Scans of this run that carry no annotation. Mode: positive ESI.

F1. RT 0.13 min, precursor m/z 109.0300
87.004 100
81.034 36
96.009 15
109.028 12
86.006 11
53.039 9
77.999 5
88.004 3
56.965 2
72.937 2
90.948 2
88.023 2
97.010 2
89.002 2
95.012 2
82.065 2
67.935 1
79.018 1
98.018 1
67.054 1
82.037 1
98.007 1
80.050 1

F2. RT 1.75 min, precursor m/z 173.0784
150.014 100
173.079 56
122.019 53
149.940 53
131.930 17
90.903 16
148.977 16
132.004 16
86.096 12
99.003 10
100.076 7
167.951 5
125.962 5
130.967 5
95.086 4
81.034 4
69.034 3
146.081 3
109.101 2
107.950 2
97.008 2
108.914 2
151.018 2
100.112 2
132.103 2
57.034 2
67.055 1
99.044 1

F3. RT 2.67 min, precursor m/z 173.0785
150.014 100
173.079 60
122.019 57
149.941 30
86.097 22
132.004 17
90.903 12
99.003 11
131.930 8
148.977 8
132.102 4
100.112 4
100.076 4
146.080 3
167.951 3
125.961 2
130.967 2
57.034 2
128.143 1
97.008 1
107.950 1
130.062 1
127.111 1
151.018 1
109.101 1
56.965 1
69.034 1

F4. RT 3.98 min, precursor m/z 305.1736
57.070 100
305.178 68
277.179 43
249.112 39
221.117 38
179.107 18
203.107 14
263.164 13
287.164 12
91.054 11
272.140 10
127.075 9
207.101 8
165.055 7
163.075 7
109.065 6
90.977 3
235.169 3
205.087 3
175.111 3
259.170 3
278.181 3
277.208 2
193.050 2
80.948 2
212.237 2
58.066 2
95.086 2

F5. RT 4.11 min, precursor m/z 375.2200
57.070 100
273.148 71
357.206 36
231.138 31
375.216 30
203.144 29
269.117 15
245.154 14
319.153 11
189.091 10
175.076 6
255.232 6
274.150 5
329.210 5
80.948 5
237.092 4
301.142 4
177.091 4
149.097 3
255.137 3
242.131 3
107.085 3
236.984 3
66.988 2

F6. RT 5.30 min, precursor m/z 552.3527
57.070 100
331.190 41
389.232 31
80.948 12
455.279 10
333.170 10
208.999 8
517.315 7
431.403 7
153.809 7
69.021 6
287.165 6
326.302 6
82.945 6
148.108 6
90.127 6
69.085 5

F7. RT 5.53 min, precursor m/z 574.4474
493.367 100
57.070 61
511.382 54
407.294 44
80.948 30
431.241 30
195.138 10
574.445 9
515.300 8
350.021 7
122.959 7
288.941 7
507.536 6
90.909 6

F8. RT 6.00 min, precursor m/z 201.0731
201.073 100
128.143 31
80.948 3
74.096 2
160.088 2

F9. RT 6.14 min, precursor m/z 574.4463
483.347 100
57.070 71
397.275 45
195.138 17
357.208 14
484.348 7
71.086 5
271.135 4
341.207 4
167.142 4
85.102 3
142.827 3
91.083 3
155.052 3
109.101 3

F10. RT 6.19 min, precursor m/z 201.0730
201.073 100
128.144 42
114.957 4
178.960 4

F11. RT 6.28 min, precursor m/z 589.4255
589.428 100
545.358 13
503.314 11
476.293 9
139.943 7
254.021 6
104.115 6
146.905 6
58.020 5
54.056 5

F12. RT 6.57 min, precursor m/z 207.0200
165.114 100
115.964 48
133.975 24
124.087 20
83.060 16
166.097 14
148.087 14
184.001 7
165.077 6
73.065 5
149.071 5
165.991 5
156.990 5
84.044 2
126.066 1
116.972 1
190.098 1
125.071 1
120.081 1
164.081 1
109.147 1

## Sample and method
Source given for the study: environmental samples
Acquired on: Q Exactive
Preparation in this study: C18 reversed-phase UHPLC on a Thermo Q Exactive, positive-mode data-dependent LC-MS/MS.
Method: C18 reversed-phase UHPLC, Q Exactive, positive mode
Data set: EMP 500 Metabolomics
